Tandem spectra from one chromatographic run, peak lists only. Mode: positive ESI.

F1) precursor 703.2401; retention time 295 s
strong, >10%: 356.071	372.102	355.070	430.088	446.120	371.101	429.088	445.118	342.017	668.174

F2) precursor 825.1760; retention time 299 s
strong, >10%: 806.566	825.182	184.073	807.573	59.063
weak, <10%: 631.003	643.297	765.493	809.213	804.034

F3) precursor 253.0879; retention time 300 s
strong, >10%: 195.037	116.968	59.063	253.091
weak, <10%: 134.980	152.990	88.938	114.952

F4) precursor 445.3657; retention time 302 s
strong, >10%: 445.363	428.378	385.344	399.366	428.353
weak, <10%: 403.353	427.364	297.005	338.998	151.077

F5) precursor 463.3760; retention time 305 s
strong, >10%: 463.382	445.375	417.369	342.019	446.119	177.092	446.137	427.368
weak, <10%: 430.088	298.949

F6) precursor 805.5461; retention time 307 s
strong, >10%: 787.596	788.516	805.545	770.508	552.348	184.073	334.174	697.524
weak, <10%: 570.349	352.188

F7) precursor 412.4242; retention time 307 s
strong, >10%: 59.063	412.428	217.016	218.022	310.978	356.209	334.332	293.005
weak, <10%: 232.984	368.692

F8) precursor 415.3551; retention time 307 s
strong, >10%: 415.359	151.077	177.092	191.108	219.142	205.123	364.743	341.017
weak, <10%: 341.294	135.076

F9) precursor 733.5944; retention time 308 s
strong, >10%: 675.542	184.073	733.595
weak, <10%: 282.280	657.528

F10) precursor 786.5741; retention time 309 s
strong, >10%: 728.520	786.585	768.579	184.073
weak, <10%: 728.566	638.449	697.524	696.515	462.951	524.961

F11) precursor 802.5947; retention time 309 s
strong, >10%: 784.582	802.590	184.073
weak, <10%: 608.460	697.534

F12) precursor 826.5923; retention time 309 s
strong, >10%: 808.578	826.590	184.073
weak, <10%: 549.484	767.511	766.502	698.533	805.987

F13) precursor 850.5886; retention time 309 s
strong, >10%: 850.591	832.581	184.073
weak, <10%: 791.521	573.486	667.530

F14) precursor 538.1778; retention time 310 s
strong, >10%: 355.071	429.091	281.051	223.065	341.018	267.001	207.031	297.084	371.101	299.061

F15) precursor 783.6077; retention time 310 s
strong, >10%: 765.561	698.536	184.073	464.283	639.453	766.535
weak, <10%: 725.552	282.280	763.542	698.509

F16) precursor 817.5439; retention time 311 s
strong, >10%: 817.548	688.395	744.461	219.174	632.334	800.518
weak, <10%: 526.291	576.273	470.229	163.112

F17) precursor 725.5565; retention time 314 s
strong, >10%: 725.550	666.474	542.481
weak, <10%: 184.073	541.478	665.473	552.070	401.985	540.476	540.067

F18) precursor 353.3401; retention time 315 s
strong, >10%: 353.343	232.984	293.007	250.994	69.071	148.888	146.874	311.014
weak, <10%: 336.284	59.066

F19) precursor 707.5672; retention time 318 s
strong, >10%: 707.564	648.492	524.499
weak, <10%: 705.268	494.485	280.267	518.495	500.488	59.063	524.543

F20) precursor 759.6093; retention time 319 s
strong, >10%: 701.558	184.074	759.610
weak, <10%: 683.549

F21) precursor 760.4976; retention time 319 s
strong, >10%: 702.562	184.073	701.558
weak, <10%: 185.076	760.504

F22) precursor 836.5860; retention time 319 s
strong, >10%: 778.535	836.588	184.072
weak, <10%: 776.483	818.602	723.556	776.536	775.501	818.570	725.532

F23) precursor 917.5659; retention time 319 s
strong, >10%: 723.537	917.565	664.459
weak, <10%: 540.472

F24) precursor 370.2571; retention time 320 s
strong, >10%: 370.256	162.945	262.253	361.252	353.344	222.018	180.961
weak, <10%: 240.029	118.921	136.932

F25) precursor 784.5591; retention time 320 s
strong, >10%: 766.570	724.541	184.073	611.032	665.468
weak, <10%: 522.964	661.042	677.088	460.951	599.037

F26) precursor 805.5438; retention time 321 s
strong, >10%: 805.547	723.539	664.464
weak, <10%: 184.073	540.473	185.079	743.512	774.522	221.153	724.542

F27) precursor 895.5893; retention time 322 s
strong, >10%: 701.556	184.074	895.586
weak, <10%: 723.541

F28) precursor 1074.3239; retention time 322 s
strong, >10%: 723.537	1074.336	724.544	1012.445	1014.420
weak, <10%: 724.512	1042.941	1044.507	840.362	1012.492

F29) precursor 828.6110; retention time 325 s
strong, >10%: 810.592	184.073
weak, <10%: 645.473	769.466	185.077	825.901

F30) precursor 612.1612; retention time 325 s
strong, >10%: 355.071	281.052	612.162	297.083	223.064	595.139	299.063	207.033
weak, <10%: 373.081	371.102

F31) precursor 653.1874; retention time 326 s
strong, >10%: 653.194	59.064	585.183
weak, <10%: 119.086	585.158	591.018	159.079

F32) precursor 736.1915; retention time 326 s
strong, >10%: 563.073	736.194	475.004	551.068	400.988	629.120	462.999
weak, <10%: 613.087	618.195	135.063

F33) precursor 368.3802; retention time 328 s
strong, >10%: 368.382	351.355
weak, <10%: 284.289	307.976	256.256	173.127	57.072	121.104	58.076	96.091

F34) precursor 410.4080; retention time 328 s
strong, >10%: 149.025	410.408	59.062	393.227	319.199	279.165	352.363	318.191	167.034	320.197

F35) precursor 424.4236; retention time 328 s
strong, >10%: 59.063	364.255	424.425	355.251
weak, <10%: 239.151	250.252	162.948	373.261	407.333	240.031

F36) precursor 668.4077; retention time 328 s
strong, >10%: 651.376	595.319	668.409	159.080
weak, <10%: 253.118	539.260	215.142	231.076	539.238	271.202

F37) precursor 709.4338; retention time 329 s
strong, >10%: 709.430
weak, <10%: 679.491	488.482	59.062	489.490	668.424	506.487	528.473	455.793	507.517

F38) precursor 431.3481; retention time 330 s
strong, >10%: 431.354	237.084	195.035	167.070
weak, <10%: 116.970	205.121	165.091	167.088	184.073	165.055

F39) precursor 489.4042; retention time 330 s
strong, >10%: 489.401	59.064	237.084	431.342	195.034
weak, <10%: 116.966	472.344	433.153	431.111	295.131

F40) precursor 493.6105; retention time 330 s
strong, >10%: 476.302	364.175	308.113	445.371	420.234	363.177	251.050	476.286	369.766	419.222

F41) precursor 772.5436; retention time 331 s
strong, >10%: 772.548	712.544	184.073
weak, <10%: 653.471	711.548	529.475	737.510	754.529	652.461	423.283

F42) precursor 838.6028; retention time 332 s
strong, >10%: 780.552	838.609	184.074
weak, <10%: 820.616	753.515	779.445	820.594

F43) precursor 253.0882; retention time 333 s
strong, >10%: 195.036	116.969	59.063	253.089
weak, <10%: 134.979	88.938	114.953	152.989	177.029

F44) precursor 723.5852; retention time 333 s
strong, >10%: 723.581	664.462	540.475	184.073
weak, <10%: 185.077	186.077	518.492	500.492	86.097	409.740

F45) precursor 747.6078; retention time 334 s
strong, >10%: 747.599	689.557	184.074
weak, <10%: 730.527	729.592	741.552	742.546	682.480	491.352	125.002

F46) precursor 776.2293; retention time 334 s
strong, >10%: 371.101	355.070	429.088	776.227	445.120	503.106	281.051	741.193	341.018	297.083

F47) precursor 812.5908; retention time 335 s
strong, >10%: 754.534	812.587	184.073
weak, <10%: 618.171	794.612	752.503	794.586	355.070

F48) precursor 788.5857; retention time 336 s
strong, >10%: 730.537	788.588	184.073
weak, <10%: 599.500

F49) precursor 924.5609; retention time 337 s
strong, >10%: 730.535	924.564	184.073
weak, <10%: 864.552	864.448

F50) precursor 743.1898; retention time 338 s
strong, >10%: 505.106	683.490	184.072	282.059	431.087	504.121	281.047	731.539	429.085	417.016

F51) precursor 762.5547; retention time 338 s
strong, >10%: 762.559	184.073	621.489
weak, <10%: 704.523	337.270	727.131	704.572	124.999	355.073	703.495

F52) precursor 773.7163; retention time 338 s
strong, >10%: 715.573	184.073
weak, <10%: 713.565	715.618

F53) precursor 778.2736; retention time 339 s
strong, >10%: 371.102	355.070	373.099	357.068	743.193	447.118	431.086	356.071	372.102	505.105

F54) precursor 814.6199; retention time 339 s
strong, >10%: 756.551	184.073
weak, <10%: 625.518	755.458	780.556	802.528

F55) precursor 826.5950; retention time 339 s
strong, >10%: 826.587	808.582	184.073
weak, <10%: 643.467	767.463	768.551

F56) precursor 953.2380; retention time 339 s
strong, >10%: 195.035	953.232	802.532	758.537
weak, <10%: 116.967	184.073	643.466	803.533	759.575	757.555

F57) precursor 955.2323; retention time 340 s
strong, >10%: 195.035	955.230	802.515
weak, <10%: 196.035	779.558	804.541	719.459	925.026	779.508	803.531

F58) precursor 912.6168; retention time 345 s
strong, >10%: 718.539	854.571	912.621	184.073
weak, <10%: 806.507	635.566	895.544	700.575	185.074	830.579

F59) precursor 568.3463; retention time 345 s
strong, >10%: 551.326	495.266	439.203	383.142
weak, <10%: 327.077	383.169

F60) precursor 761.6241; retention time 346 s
strong, >10%: 703.574	184.073	761.623
weak, <10%: 310.311	744.555

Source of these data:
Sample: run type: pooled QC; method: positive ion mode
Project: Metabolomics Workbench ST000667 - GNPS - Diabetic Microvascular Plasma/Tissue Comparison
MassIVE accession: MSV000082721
